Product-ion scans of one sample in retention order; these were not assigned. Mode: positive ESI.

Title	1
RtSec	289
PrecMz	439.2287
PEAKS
70.0288 : 0.01
110.0404 : 0.01
167.0384 : 0.09
168.0417 : 0.01
181.0576 : 0.02
183.1258 : 0.01
185.0508 : 0.22
186.0536 : 0.03
195.0355 : 0.06
196.0418 : 0.01
212.0638 : 0.15
213.0479 : 0.18
214.0531 : 0.02
224.0654 : 0.03
229.1369 : 0.01
262.1175 : 0.07
263.1223 : 0.02
280.1320 : 1.00
281.1346 : 0.26
282.1372 : 0.01
308.1287 : 0.05
309.1305 : 0.01
437.1854 : 0.07

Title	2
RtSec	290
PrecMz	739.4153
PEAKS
70.0276 : 0.06
86.0632 : 0.05
102.0243 : 0.11
115.0078 : 0.07
115.0581 : 0.20
136.0491 : 0.17
141.0744 : 0.04
198.1052 : 0.04
213.0708 : 0.04
226.1021 : 0.18
227.1078 : 0.03
229.1388 : 0.05
231.0759 : 0.03
268.2503 : 0.08
297.1396 : 0.05
302.1257 : 0.03
370.2881 : 0.05
380.2735 : 0.04
398.2818 : 0.19
460.2205 : 0.04
540.7677 : 0.06
541.2770 : 0.04
541.7678 : 0.05
644.0090 : 1.00
645.0112 : 0.18
646.0178 : 0.05
737.4957 : 0.07
739.4077 : 0.05

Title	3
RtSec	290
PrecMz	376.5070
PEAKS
130.9742 : 0.03
148.9881 : 0.02
223.0310 : 0.02
255.2176 : 1.00
256.2208 : 0.16
257.2224 : 0.01
320.2428 : 0.02
374.3186 : 0.11

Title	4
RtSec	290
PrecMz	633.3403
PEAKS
116.0408 : 0.04
129.0773 : 0.03
168.9939 : 0.03
183.1300 : 0.09
211.1306 : 0.06
212.1211 : 0.05
213.0476 : 0.04
229.1384 : 0.10
233.1092 : 0.04
244.1126 : 0.04
246.1172 : 0.03
262.1234 : 0.03
278.1124 : 0.03
280.1317 : 1.00
281.1379 : 0.19
308.1270 : 0.55
309.1318 : 0.13
326.1981 : 0.13
335.2133 : 0.03
630.3945 : 0.04
631.3569 : 0.04
631.4236 : 0.03

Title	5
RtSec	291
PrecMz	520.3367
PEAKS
86.0627 : 0.03
104.0767 : 0.17
105.0795 : 0.01
124.9732 : 0.07
130.9746 : 0.01
184.0526 : 1.00
185.0564 : 0.08
186.0571 : 0.01
258.0949 : 0.02
337.2596 : 0.02
338.2681 : 0.01
443.2534 : 0.01
502.3269 : 0.03
517.3063 : 0.02
517.3743 : 0.01
520.3362 : 0.12

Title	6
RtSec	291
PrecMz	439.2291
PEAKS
110.0403 : 0.01
120.0538 : 0.02
167.0386 : 0.07
168.0423 : 0.01
169.0541 : 0.01
181.0583 : 0.01
183.1258 : 0.02
185.0502 : 0.24
186.0520 : 0.02
195.0348 : 0.04
211.1279 : 0.01
212.0642 : 0.19
213.0480 : 0.21
214.0485 : 0.04
224.0643 : 0.03
229.1396 : 0.02
262.1196 : 0.06
263.1219 : 0.02
280.1310 : 1.00
281.1350 : 0.28
282.1352 : 0.03
303.1115 : 0.03
308.1292 : 0.04
326.1957 : 0.02
332.9392 : 0.01
405.1544 : 0.02
423.1692 : 0.01
437.1904 : 0.19

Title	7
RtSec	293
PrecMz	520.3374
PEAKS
86.0633 : 0.07
104.0769 : 0.23
109.0725 : 0.01
121.0724 : 0.03
124.9723 : 0.08
130.9745 : 0.02
166.0364 : 0.01
184.0527 : 1.00
185.0547 : 0.08
186.0547 : 0.01
258.0942 : 0.02
337.2653 : 0.02
502.3258 : 0.03
503.3282 : 0.03
517.3082 : 0.04
517.3777 : 0.04
518.3123 : 0.02
518.3746 : 0.01
520.3375 : 0.12

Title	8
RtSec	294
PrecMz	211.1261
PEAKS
70.0294 : 0.63
72.0097 : 0.07
86.0639 : 0.29
98.0287 : 0.79
99.0324 : 0.05
110.0295 : 0.09
114.0619 : 0.49
121.0072 : 0.05
127.0593 : 0.07
130.9766 : 0.06
137.0473 : 0.07
138.1018 : 0.84
141.0480 : 0.05
150.0435 : 0.07
153.0425 : 0.24
153.0788 : 0.06
154.0498 : 1.00
155.1329 : 0.10
166.1002 : 0.13
167.0390 : 0.07
167.1362 : 0.06
169.0556 : 0.09
183.1295 : 0.32
185.0509 : 0.07
193.0552 : 0.05
194.0995 : 0.09
211.1260 : 0.78

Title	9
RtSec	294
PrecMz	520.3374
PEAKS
69.0342 : 0.01
70.0288 : 0.02
86.0648 : 0.06
95.0542 : 0.02
98.9556 : 0.03
104.0770 : 0.29
105.0796 : 0.02
109.0716 : 0.02
119.0572 : 0.02
120.0542 : 0.02
124.9730 : 0.09
130.9766 : 0.02
136.0519 : 0.02
150.9857 : 0.01
166.0407 : 0.02
184.0531 : 1.00
185.0566 : 0.06
258.0952 : 0.04
283.1388 : 0.01
313.2580 : 0.02
337.2634 : 0.03
339.2755 : 0.02
502.3256 : 0.05
503.3340 : 0.02
517.3132 : 0.02
517.3497 : 0.03
517.3853 : 0.06
520.3353 : 0.15

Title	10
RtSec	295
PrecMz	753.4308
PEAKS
70.0285 : 0.19
86.0629 : 0.18
102.0252 : 0.42
115.0595 : 0.52
116.0589 : 0.12
136.0491 : 0.36
183.1274 : 0.11
198.1043 : 0.21
226.1014 : 1.00
227.1081 : 0.10
231.0815 : 0.14
244.1136 : 0.14
249.1427 : 0.14
268.2472 : 0.23
326.1935 : 0.15
344.1715 : 0.17
370.2875 : 0.19
380.2697 : 0.17
389.1754 : 0.22
397.1689 : 0.16
398.2832 : 0.42
425.1652 : 0.17
554.7828 : 0.29
555.2853 : 0.30
637.3298 : 0.11
744.9280 : 0.15
745.4281 : 0.14
753.4291 : 0.38

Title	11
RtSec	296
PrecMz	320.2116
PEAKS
103.0240 : 0.06
107.0192 : 0.01
120.0529 : 1.00
121.0568 : 0.10
130.9757 : 0.03
131.0233 : 0.04
148.9876 : 0.02
149.0372 : 0.03
166.0640 : 0.18

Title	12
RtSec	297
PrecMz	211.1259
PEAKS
70.0298 : 0.96
71.0295 : 0.06
72.0091 : 0.19
86.0635 : 0.41
97.0341 : 0.06
98.0286 : 0.73
110.0323 : 0.11
111.9958 : 0.08
114.0630 : 0.52
126.0531 : 0.06
127.0596 : 0.12
130.9754 : 0.08
137.0472 : 0.07
138.1021 : 0.75
139.1051 : 0.05
140.0843 : 0.06
150.0399 : 0.10
153.0440 : 0.23
154.0493 : 0.89
155.0534 : 0.07
155.1301 : 0.17
167.1309 : 0.09
169.0589 : 0.07
169.1121 : 0.06
183.1262 : 0.26
194.0967 : 0.14
211.1258 : 1.00

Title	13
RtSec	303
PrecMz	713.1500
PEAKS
86.0624 : 0.17
129.0750 : 0.08
159.0694 : 0.07
176.0166 : 0.15
187.1221 : 0.07
189.0676 : 0.06
194.9833 : 1.00
199.1607 : 0.09
201.1051 : 0.20
227.1590 : 0.07
229.1027 : 0.07
230.1017 : 0.07
231.0625 : 0.50
247.0599 : 0.09
258.0929 : 0.13
286.1266 : 0.10
300.1459 : 0.07
302.1041 : 0.31
342.2026 : 0.07
385.2007 : 0.07
399.1260 : 0.08
417.1382 : 0.25
433.1286 : 0.07
523.4675 : 0.30
524.4728 : 0.15
545.4462 : 0.07
711.2834 : 0.10
711.4134 : 0.07

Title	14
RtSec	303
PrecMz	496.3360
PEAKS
70.0286 : 0.02
104.0766 : 0.19
105.0810 : 0.02
124.9726 : 0.09
127.0580 : 0.02
129.0767 : 0.02
130.9760 : 0.02
148.9872 : 0.02
166.0438 : 0.02
184.0528 : 1.00
185.0570 : 0.03
186.0606 : 0.02
197.1080 : 0.02
211.1255 : 0.02
234.1117 : 0.02
258.0975 : 0.02
313.2630 : 0.06
314.2699 : 0.02
345.1788 : 0.02
437.1810 : 0.02
457.1848 : 0.02
475.1990 : 0.05
478.3210 : 0.03
493.3212 : 0.02
494.3143 : 0.02
496.3349 : 0.11

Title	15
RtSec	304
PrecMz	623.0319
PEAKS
125.9652 : 0.04
269.9222 : 0.04
287.9350 : 0.04
289.9313 : 0.08
291.9277 : 0.04
311.9365 : 0.05
329.9480 : 0.05
331.9448 : 0.12
333.9401 : 0.04
351.9525 : 0.07
353.9483 : 0.05
373.9560 : 0.05
393.9630 : 0.22
395.9612 : 0.04
413.9709 : 0.14
415.9664 : 0.13
455.9832 : 0.20
457.9787 : 0.06
475.9892 : 0.21
477.9851 : 0.35
478.9828 : 0.04
540.0039 : 1.00
541.0071 : 0.09
558.0157 : 0.32
623.0311 : 0.87

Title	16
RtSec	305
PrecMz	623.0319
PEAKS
125.9641 : 0.05
269.9230 : 0.06
287.9351 : 0.04
289.9315 : 0.08
290.9153 : 0.05
291.9271 : 0.04
329.9478 : 0.04
331.9439 : 0.11
333.9395 : 0.04
351.9515 : 0.08
353.9477 : 0.05
373.9565 : 0.04
393.9642 : 0.24
395.9579 : 0.04
413.9695 : 0.14
415.9666 : 0.15
455.9825 : 0.20
457.9789 : 0.07
475.9893 : 0.21
477.9849 : 0.40
540.0038 : 1.00
541.0076 : 0.10
558.0146 : 0.33
623.0321 : 0.90

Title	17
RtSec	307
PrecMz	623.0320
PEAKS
269.9231 : 0.04
287.9353 : 0.04
289.9318 : 0.08
290.9163 : 0.05
291.9256 : 0.04
311.9360 : 0.04
329.9485 : 0.04
331.9437 : 0.12
351.9519 : 0.09
353.9468 : 0.04
373.9559 : 0.04
393.9639 : 0.24
395.9604 : 0.05
413.9705 : 0.13
415.9664 : 0.13
455.9835 : 0.21
457.9771 : 0.06
475.9906 : 0.24
477.9857 : 0.40
478.9838 : 0.04
540.0038 : 1.00
541.0063 : 0.11
558.0146 : 0.33
623.0323 : 0.93

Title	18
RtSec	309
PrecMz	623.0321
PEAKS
269.9235 : 0.04
287.9343 : 0.04
289.9310 : 0.06
291.9268 : 0.04
331.9442 : 0.11
351.9518 : 0.08
353.9467 : 0.04
373.9576 : 0.04
393.9633 : 0.23
395.9608 : 0.04
413.9714 : 0.14
415.9661 : 0.13
455.9830 : 0.19
457.9788 : 0.07
475.9900 : 0.22
477.9854 : 0.36
478.9857 : 0.05
540.0041 : 1.00
541.0056 : 0.10
558.0147 : 0.33
623.0311 : 0.89

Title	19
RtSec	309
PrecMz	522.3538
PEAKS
86.0633 : 0.03
104.0771 : 0.21
105.0802 : 0.01
123.0893 : 0.02
124.9734 : 0.07
184.0526 : 1.00
185.0558 : 0.08
186.0566 : 0.01
258.0955 : 0.03
339.2850 : 0.02
340.2817 : 0.02
504.3419 : 0.02
505.3474 : 0.02
522.3504 : 0.11

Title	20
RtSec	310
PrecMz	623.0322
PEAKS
125.9639 : 0.05
269.9241 : 0.04
287.9350 : 0.05
289.9315 : 0.07
290.9153 : 0.05
291.9271 : 0.05
311.9361 : 0.04
329.9481 : 0.04
331.9442 : 0.12
333.9397 : 0.04
351.9517 : 0.09
353.9478 : 0.05
373.9567 : 0.05
393.9634 : 0.23
413.9712 : 0.16
415.9664 : 0.14
455.9828 : 0.19
457.9795 : 0.07
475.9907 : 0.23
477.9850 : 0.40
478.9862 : 0.05
540.0045 : 1.00
541.0073 : 0.11
558.0138 : 0.31
623.0317 : 0.89

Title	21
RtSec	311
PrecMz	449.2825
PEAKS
70.0285 : 0.05
95.0556 : 0.03
110.0426 : 0.05
120.0544 : 0.04
130.9742 : 0.03
147.0922 : 0.03
171.0392 : 0.05
187.0075 : 0.05
196.0664 : 0.03
223.0322 : 0.04
447.2652 : 0.05
449.2819 : 1.00

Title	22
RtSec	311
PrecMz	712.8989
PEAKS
86.0634 : 0.09
129.0750 : 0.07
150.9836 : 0.06
176.0158 : 0.08
194.9832 : 1.00
199.1667 : 0.06
201.1038 : 0.26
203.0695 : 0.10
229.1014 : 0.10
229.1383 : 0.06
231.0633 : 0.65
232.0684 : 0.06
247.0582 : 0.07
272.1431 : 0.07
285.1544 : 0.06
286.1254 : 0.09
299.2449 : 0.09
302.1040 : 0.26
342.1906 : 0.06
385.2019 : 0.07
399.1241 : 0.12
417.1322 : 0.22
422.2650 : 0.06
433.1302 : 0.07
512.2678 : 0.07
523.4701 : 0.40
530.2304 : 0.09
537.4888 : 0.09

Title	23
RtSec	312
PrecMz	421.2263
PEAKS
98.9443 : 0.08
110.0406 : 0.09
112.9635 : 0.08
130.9748 : 1.00
146.9579 : 0.70
148.9893 : 0.35
166.9991 : 0.15
203.0253 : 0.11
205.0177 : 0.10
211.1238 : 0.15
221.0374 : 0.43
311.9264 : 0.08
321.1336 : 0.77
322.1363 : 0.11
329.9493 : 0.08
331.9511 : 0.08
338.9975 : 0.09
393.9611 : 0.08
411.9826 : 0.08
419.1751 : 0.46
421.2271 : 0.98

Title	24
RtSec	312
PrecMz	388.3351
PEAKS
68.0151 : 0.02
70.0280 : 0.04
87.0316 : 0.02
88.0423 : 0.05
95.0551 : 0.03
114.0263 : 0.21
114.0624 : 0.11
115.0073 : 0.03
115.0658 : 0.03
130.9760 : 0.06
132.0754 : 0.75
133.0805 : 0.08
148.9859 : 0.02
150.0904 : 0.06
166.9995 : 0.02
176.9891 : 0.03
283.2504 : 1.00
283.3125 : 0.02
284.2549 : 0.31
388.3313 : 0.17

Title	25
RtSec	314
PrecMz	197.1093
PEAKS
70.0297 : 0.38
72.0466 : 0.16
97.0106 : 0.04
98.0292 : 0.65
100.0458 : 0.11
111.9959 : 0.05
124.0850 : 0.43
127.0289 : 0.05
127.0581 : 0.06
137.0461 : 0.05
141.1154 : 0.10
153.0426 : 0.19
154.0510 : 1.00
169.1115 : 0.31
179.0967 : 0.06
195.0926 : 0.07
197.1088 : 0.51

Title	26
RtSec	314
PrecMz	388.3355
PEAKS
70.0296 : 0.08
114.0277 : 0.06
114.0636 : 0.10
114.9990 : 0.05
132.0763 : 0.62
133.0793 : 0.13
148.9874 : 0.06
150.0887 : 0.08
201.1014 : 0.05
255.2061 : 0.05
283.2497 : 1.00
284.2538 : 0.23
294.0750 : 0.05
388.3362 : 0.20

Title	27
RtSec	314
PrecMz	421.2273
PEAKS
112.9620 : 0.14
118.9733 : 0.11
120.0518 : 0.09
130.9757 : 0.47
146.9579 : 0.38
148.9875 : 0.41
155.0594 : 0.09
166.9995 : 0.37
183.1288 : 0.08
203.0270 : 0.13
211.1242 : 0.15
221.0377 : 0.37
321.1324 : 0.71
322.1379 : 0.09
393.9627 : 0.10
419.1744 : 0.31
419.2775 : 0.09
421.2248 : 1.00

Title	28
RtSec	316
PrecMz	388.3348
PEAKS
70.0295 : 0.07
88.0432 : 0.07
110.0451 : 0.06
114.0626 : 0.12
120.0532 : 0.07
132.0760 : 0.90
133.0803 : 0.14
150.0886 : 0.06
167.0016 : 0.08
176.9849 : 0.06
225.0258 : 0.11
283.2501 : 1.00
284.2542 : 0.36
388.3367 : 0.12

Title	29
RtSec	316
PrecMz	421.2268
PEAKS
112.9611 : 0.36
130.9749 : 1.00
146.9553 : 0.28
148.9884 : 0.57
202.1085 : 0.18
211.1276 : 0.47
246.9715 : 0.18
309.9431 : 0.19
362.2606 : 0.43
393.9669 : 0.21
413.9743 : 0.32
419.2684 : 0.20

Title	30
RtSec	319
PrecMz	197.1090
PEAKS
70.0298 : 0.43
72.0454 : 0.11
98.0292 : 0.51
100.0452 : 0.05
123.0609 : 0.04
124.0847 : 0.50
125.0885 : 0.06
127.0593 : 0.06
141.1107 : 0.10
148.9909 : 0.04
152.0831 : 0.06
153.0429 : 0.16
154.0503 : 1.00
169.1122 : 0.26
180.0835 : 0.06
195.0934 : 0.07
197.1091 : 0.32

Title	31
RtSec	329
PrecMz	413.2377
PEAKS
136.9052 : 0.08
153.0794 : 0.14
154.9177 : 0.06
169.1108 : 0.08
192.9390 : 0.04
197.1101 : 0.07
210.9511 : 0.07
215.1203 : 0.12
228.9594 : 0.13
246.9725 : 0.15
297.2660 : 1.00
298.1581 : 0.04
298.2693 : 0.31
303.0020 : 0.27
309.2640 : 0.04

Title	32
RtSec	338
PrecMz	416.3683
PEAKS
70.0299 : 0.02
88.0431 : 0.05
95.0548 : 0.03
114.0619 : 0.07
132.0755 : 0.86
133.0802 : 0.07
134.0792 : 0.02
150.0887 : 0.06
210.9546 : 0.02
228.9618 : 0.03
246.9763 : 0.04
283.2474 : 0.06
311.2142 : 0.02
311.2830 : 1.00
312.2856 : 0.23
414.2870 : 0.02
416.3681 : 0.22

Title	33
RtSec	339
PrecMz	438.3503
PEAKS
130.9739 : 0.07
132.0750 : 0.84
169.1096 : 0.08
229.1378 : 0.10
395.1597 : 0.19
438.3510 : 1.00

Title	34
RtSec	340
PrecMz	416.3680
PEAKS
85.0683 : 0.02
88.0427 : 0.04
89.0392 : 0.02
95.0532 : 0.02
107.0558 : 0.02
114.0624 : 0.14
120.0519 : 0.03
132.0755 : 0.67
133.0799 : 0.07
150.0889 : 0.11
154.9169 : 0.04
210.9487 : 0.02
228.9615 : 0.02
246.9737 : 0.04
283.2517 : 0.03
302.9995 : 0.01
311.2835 : 1.00
312.2862 : 0.23
313.2885 : 0.02
416.3684 : 0.21

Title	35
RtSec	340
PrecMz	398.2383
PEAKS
396.1598 : 0.11
396.2293 : 0.04
398.2374 : 1.00

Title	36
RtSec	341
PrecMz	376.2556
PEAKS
86.0273 : 0.20
98.0286 : 0.02
105.0387 : 0.03
117.0409 : 0.15
119.0575 : 0.27
120.0610 : 0.03
130.9757 : 0.04
131.0590 : 0.07
138.0711 : 0.02
143.0607 : 0.03
145.0764 : 1.00
146.0781 : 0.18
147.0830 : 0.03
148.9850 : 0.02
157.0783 : 0.07
159.0936 : 0.62
160.1000 : 0.07
171.0961 : 0.03
185.1115 : 0.13
186.1147 : 0.03
223.0296 : 0.03
230.1377 : 0.03
244.1485 : 0.02
249.1472 : 0.05
376.2547 : 0.22

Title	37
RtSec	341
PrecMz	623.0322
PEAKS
125.9643 : 0.04
269.9238 : 0.04
287.9345 : 0.05
289.9307 : 0.08
290.9155 : 0.04
291.9263 : 0.05
311.9369 : 0.04
329.9487 : 0.04
331.9439 : 0.12
333.9381 : 0.05
351.9507 : 0.09
353.9492 : 0.05
373.9570 : 0.04
391.9679 : 0.04
393.9634 : 0.24
395.9608 : 0.06
413.9709 : 0.17
415.9666 : 0.13
455.9833 : 0.20
457.9782 : 0.06
475.9902 : 0.24
477.9857 : 0.43
540.0045 : 1.00
541.0065 : 0.11
558.0160 : 0.31
619.4410 : 0.05
620.4402 : 0.04
623.0316 : 0.89

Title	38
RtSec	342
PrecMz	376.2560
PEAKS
86.0271 : 0.17
91.0231 : 0.05
105.0397 : 0.03
116.0363 : 0.03
117.0412 : 0.26
118.0452 : 0.05
119.0578 : 0.88
120.0603 : 0.09
129.0392 : 0.03
130.0553 : 0.04
131.0585 : 0.30
133.0754 : 0.03
143.0614 : 0.05
145.0767 : 1.00
146.0811 : 0.10
157.0784 : 0.08
159.0937 : 0.70
160.0986 : 0.12
161.1012 : 0.03
171.0927 : 0.08
185.1122 : 0.09
186.1134 : 0.03
223.1301 : 0.03
270.1711 : 0.04
376.2601 : 0.09

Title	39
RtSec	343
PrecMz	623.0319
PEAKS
269.9229 : 0.05
289.9311 : 0.06
331.9439 : 0.13
351.9503 : 0.09
353.9475 : 0.05
393.9628 : 0.23
413.9709 : 0.14
415.9663 : 0.14
455.9822 : 0.21
457.9795 : 0.06
475.9898 : 0.26
477.9852 : 0.40
540.0034 : 1.00
541.0069 : 0.10
558.0148 : 0.33
623.0318 : 0.96

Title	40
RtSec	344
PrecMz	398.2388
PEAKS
283.2460 : 0.03
340.3498 : 0.03
396.2233 : 0.02
398.2384 : 1.00

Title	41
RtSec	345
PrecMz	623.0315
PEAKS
269.9225 : 0.05
274.9179 : 0.04
287.9348 : 0.04
289.9304 : 0.08
290.9149 : 0.05
291.9274 : 0.05
311.9347 : 0.04
331.9437 : 0.14
351.9515 : 0.09
353.9467 : 0.05
373.9543 : 0.04
393.9631 : 0.24
395.9597 : 0.04
413.9712 : 0.15
415.9659 : 0.15
455.9826 : 0.20
457.9761 : 0.05
475.9898 : 0.22
477.9857 : 0.39
478.9837 : 0.04
540.0038 : 1.00
541.0065 : 0.09
558.0145 : 0.33
559.0178 : 0.04
619.4408 : 0.05
620.4424 : 0.05
623.0319 : 0.88

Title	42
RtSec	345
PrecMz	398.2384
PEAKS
87.0099 : 0.08
396.2226 : 0.07
398.2375 : 1.00

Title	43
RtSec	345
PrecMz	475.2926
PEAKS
70.0307 : 0.04
147.0918 : 0.02
188.0686 : 0.02
195.0779 : 0.04
229.1360 : 0.06
251.0320 : 1.00
252.0342 : 0.17
253.0463 : 0.03
269.0417 : 0.04
307.0977 : 0.98
308.1018 : 0.26
309.1029 : 0.02
363.1624 : 0.64
364.1652 : 0.15
419.2293 : 0.02
420.2329 : 0.04

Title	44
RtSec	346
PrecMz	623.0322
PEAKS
125.9646 : 0.04
269.9231 : 0.04
287.9363 : 0.05
289.9311 : 0.07
290.9152 : 0.05
291.9270 : 0.04
329.9483 : 0.05
331.9449 : 0.13
333.9384 : 0.04
351.9524 : 0.09
353.9468 : 0.04
373.9545 : 0.04
393.9640 : 0.23
395.9590 : 0.04
413.9715 : 0.18
415.9664 : 0.14
455.9830 : 0.20
457.9797 : 0.05
475.9904 : 0.24
477.9857 : 0.37
478.9858 : 0.04
540.0045 : 1.00
541.0060 : 0.09
558.0150 : 0.32
623.0317 : 0.83

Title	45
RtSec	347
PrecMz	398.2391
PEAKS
397.1788 : 0.15
398.2346 : 1.00

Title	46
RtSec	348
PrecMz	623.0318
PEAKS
269.9228 : 0.04
287.9356 : 0.04
289.9303 : 0.07
290.9154 : 0.05
291.9280 : 0.03
311.9359 : 0.03
329.9484 : 0.04
331.9441 : 0.12
333.9401 : 0.04
351.9511 : 0.10
353.9466 : 0.05
373.9579 : 0.04
393.9633 : 0.26
395.9596 : 0.04
413.9710 : 0.16
415.9652 : 0.14
455.9824 : 0.21
457.9798 : 0.07
475.9900 : 0.23
477.9852 : 0.39
478.9853 : 0.04
540.0034 : 1.00
541.0045 : 0.08
558.0158 : 0.34
623.0314 : 0.84

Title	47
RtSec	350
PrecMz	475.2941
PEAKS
183.1273 : 0.02
225.0221 : 0.02
229.1360 : 0.03
251.0325 : 1.00
252.0345 : 0.16
253.0377 : 0.03
299.0503 : 0.02
307.0974 : 0.85
308.1008 : 0.21
309.1087 : 0.02
363.1622 : 0.71
364.1679 : 0.16
419.2262 : 0.04
420.2312 : 0.02
473.3431 : 0.02

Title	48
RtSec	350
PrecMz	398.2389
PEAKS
86.0650 : 0.18
311.2819 : 0.40
398.2365 : 1.00

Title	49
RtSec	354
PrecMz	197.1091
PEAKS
70.0307 : 0.25
72.0454 : 0.11
98.0297 : 0.56
100.0445 : 0.13
124.0854 : 0.41
137.0465 : 0.05
141.1132 : 0.15
153.0418 : 0.14
154.0491 : 1.00
155.0556 : 0.04
169.1107 : 0.24
195.0954 : 0.05
197.1083 : 0.21

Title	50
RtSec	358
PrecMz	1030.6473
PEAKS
707.4332 : 0.01
786.4679 : 0.01
828.4354 : 0.01
958.6703 : 0.01
1030.6470 : 1.00

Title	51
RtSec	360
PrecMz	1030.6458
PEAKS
483.2299 : 0.01
707.4278 : 0.01
739.4448 : 0.01
828.4410 : 0.01
829.4119 : 0.01
917.5671 : 0.01
1028.5874 : 0.01
1030.6461 : 1.00

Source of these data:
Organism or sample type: Micrococcus sp.
Mass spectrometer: impact HD
Extract: SPE HLB, 100% MeOH elution
Medium: TSB
Setting: human skin isolate
Material: culture extract of skin isolate
Dataset: Human Skin Microbiome Isolates
